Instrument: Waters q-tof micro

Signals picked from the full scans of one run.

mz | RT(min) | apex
104.107 | 3.38 | 1.3e3
772.548 | 3.38 | 6.2e3
826.592 | 3.38 | 1.4e3
788.522 | 3.39 | 3.2e3
340.358 | 3.39 | 4.1e3
690.504 | 3.39 | 2.5e3
802.588 | 3.39 | 1.4e3
774.553 | 3.40 | 1.8e3
724.495 | 3.40 | 2.1e3
204.085 | 3.40 | 1.6e3
857.572 | 3.40 | 1.9e3
816.500 | 3.41 | 3.2e3
792.483 | 3.41 | 2.7e3
831.570 | 3.41 | 1.5e3
766.529 | 3.41 | 1.4e3
722.525 | 3.41 | 1.3e3
800.521 | 3.41 | 6.1e3
892.528 | 3.41 | 5.3e3
801.649 | 3.41 | 3.6e3
746.535 | 3.41 | 1.8e3
717.550 | 3.41 | 7.0e3
204.088 | 3.41 | 1.7e3
740.525 | 3.41 | 1.3e3
623.504 | 3.42 | 4.2e3
802.639 | 3.42 | 1.9e3
776.520 | 3.42 | 5.4e3
777.518 | 3.42 | 2.8e3
339.290 | 3.42 | 2.3e3
495.346 | 3.42 | 1.4e3
756.545 | 3.42 | 6.6e3
479.372 | 3.42 | 2.2e3
766.550 | 3.42 | 1.9e3
774.567 | 3.42 | 1.8e3
883.533 | 3.42 | 1.7e3
599.504 | 3.42 | 1.5e3
717.543 | 3.43 | 6.5e3
782.562 | 3.43 | 3.6e3
918.543 | 3.44 | 2.2e3
716.523 | 3.44 | 6.4e3
798.564 | 3.44 | 3.1e3
818.505 | 3.44 | 2.2e3
675.540 | 3.44 | 1.8e3
902.570 | 3.44 | 5.2e3
700.534 | 3.44 | 2.6e3
736.587 | 3.44 | 2.5e3
505.384 | 3.44 | 2.3e3
803.545 | 3.44 | 1.6e3
758.557 | 3.45 | 1.3e3
736.575 | 3.45 | 2.6e3
926.579 | 3.45 | 2.4e3
521.359 | 3.45 | 1.8e3
909.552 | 3.45 | 4.0e3
862.613 | 3.45 | 3.4e3
766.473 | 3.45 | 2.1e3
700.571 | 3.45 | 2.0e3
625.517 | 3.45 | 1.7e3
1153.724 | 3.46 | 8.6e3
649.520 | 3.46 | 8.3e3
750.509 | 3.46 | 7.3e3
894.525 | 3.46 | 3.7e3
688.532 | 3.46 | 2.6e3
762.594 | 3.46 | 1.7e3
1175.703 | 3.46 | 1.7e3
824.581 | 3.46 | 1.6e3
722.570 | 3.46 | 2.5e3
274.094 | 3.46 | 1.9e3
743.536 | 3.46 | 1.5e3
708.550 | 3.48 | 2.4e3
766.539 | 3.48 | 4.0e3
762.556 | 3.49 | 2.5e3
767.544 | 3.49 | 1.7e3
703.516 | 3.50 | 2.3e3
537.357 | 3.52 | 2.0e3
793.561 | 3.52 | 2.9e3
773.547 | 3.52 | 1.4e3
777.576 | 3.52 | 1.3e3
842.514 | 3.53 | 3.4e3
776.593 | 3.53 | 1.8e3
521.372 | 3.53 | 1.4e3
772.546 | 3.53 | 2.9e3
818.520 | 3.53 | 2.5e3
690.510 | 3.53 | 1.9e3
788.526 | 3.53 | 1.4e3
782.558 | 3.54 | 5.3e3
516.426 | 3.54 | 1.9e3
104.107 | 3.54 | 1.4e3
738.536 | 3.54 | 1.3e3
765.518 | 3.54 | 4.0e3
766.523 | 3.54 | 3.6e3
828.556 | 3.54 | 1.5e3
833.611 | 3.54 | 1.3e3
819.514 | 3.55 | 1.3e3
834.508 | 3.55 | 2.1e3
736.565 | 3.55 | 2.0e3
736.493 | 3.55 | 1.4e3
768.480 | 3.56 | 3.8e3
777.522 | 3.56 | 3.3e3
868.530 | 3.57 | 6.7e3
764.559 | 3.57 | 2.6e3
776.591 | 3.57 | 2.0e3
769.485 | 3.57 | 1.8e3
778.537 | 3.57 | 2.1e3
920.540 | 3.57 | 1.8e3
743.544 | 3.58 | 4.7e3
734.567 | 3.58 | 1.9e3
838.540 | 3.58 | 4.8e3
794.499 | 3.58 | 3.4e3
842.568 | 3.58 | 1.9e3
742.539 | 3.59 | 9.8e3
792.491 | 3.59 | 2.8e3
742.481 | 3.59 | 1.0e4
776.524 | 3.59 | 7.9e3
757.553 | 3.59 | 4.2e3
717.529 | 3.59 | 2.9e3
791.531 | 3.59 | 2.1e3
808.574 | 3.59 | 3.5e3
739.516 | 3.60 | 8.7e3
809.519 | 3.60 | 4.2e3
717.522 | 3.60 | 1.5e3
313.274 | 3.60 | 1.5e3
881.517 | 3.60 | 5.2e3
700.527 | 3.60 | 1.7e3
704.774 | 3.60 | 1.9e3
792.482 | 3.61 | 1.4e3
764.511 | 3.61 | 2.5e3
857.513 | 3.61 | 1.8e3
778.589 | 3.61 | 1.4e3
650.513 | 3.61 | 7.7e3
714.537 | 3.61 | 1.4e3
744.533 | 3.61 | 1.3e3
879.568 | 3.62 | 2.9e3
909.543 | 3.62 | 2.5e3
741.517 | 3.62 | 1.7e3
740.538 | 3.62 | 1.7e3
809.602 | 3.62 | 1.4e3
768.553 | 3.62 | 5.7e3
878.567 | 3.62 | 5.5e3
912.576 | 3.62 | 3.2e3
683.551 | 3.62 | 1.5e3
339.290 | 3.63 | 4.7e3
581.309 | 3.63 | 2.8e3
911.564 | 3.63 | 7.8e3
928.591 | 3.63 | 4.7e3
923.499 | 3.63 | 1.9e3
790.550 | 3.63 | 1.6e3
880.585 | 3.65 | 8.6e3
818.510 | 3.65 | 6.3e3
764.547 | 3.65 | 2.6e3
1155.734 | 3.65 | 2.0e3
385.346 | 3.66 | 3.8e3
730.973 | 3.66 | 3.3e3
1117.299 | 3.66 | 1.6e3
676.534 | 3.66 | 3.4e3
1117.280 | 3.66 | 1.5e3
788.587 | 3.67 | 3.8e3
819.512 | 3.67 | 3.2e3
904.607 | 3.67 | 2.3e3
735.571 | 3.67 | 1.9e3
750.536 | 3.67 | 1.5e3
523.473 | 3.67 | 3.4e3
776.509 | 3.67 | 1.7e3
820.510 | 3.67 | 8.4e3
790.570 | 3.67 | 2.5e3
788.611 | 3.67 | 1.6e3
762.514 | 3.68 | 6.3e3
750.503 | 3.68 | 2.3e3
686.510 | 3.68 | 2.0e3
859.563 | 3.68 | 1.3e3
837.489 | 3.68 | 1.3e3
744.546 | 3.69 | 1.8e3
740.519 | 3.69 | 1.5e3
894.535 | 3.69 | 1.5e3
742.478 | 3.69 | 7.1e3
859.594 | 3.70 | 1.8e3
678.502 | 3.70 | 1.7e3
814.542 | 3.70 | 1.5e3
735.563 | 3.70 | 1.5e3
811.515 | 3.70 | 1.5e3
744.483 | 3.70 | 1.6e3
727.509 | 3.71 | 1.1e4
858.589 | 3.71 | 6.3e3
857.506 | 3.71 | 1.9e3
929.591 | 3.71 | 1.6e3
804.545 | 3.71 | 3.8e3
778.599 | 3.71 | 2.6e3
845.519 | 3.71 | 1.6e3
738.500 | 3.71 | 1.4e3
834.534 | 3.72 | 1.7e3
854.556 | 3.72 | 1.4e3
879.573 | 3.72 | 3.6e3
771.513 | 3.72 | 2.1e3
600.509 | 3.72 | 3.2e3
748.521 | 3.72 | 1.7e3
820.585 | 3.73 | 2.4e3
819.499 | 3.73 | 1.9e3
834.524 | 3.73 | 1.7e3
768.559 | 3.73 | 8.0e3
884.532 | 3.73 | 1.6e3
770.498 | 3.73 | 4.0e3
747.524 | 3.73 | 2.5e3
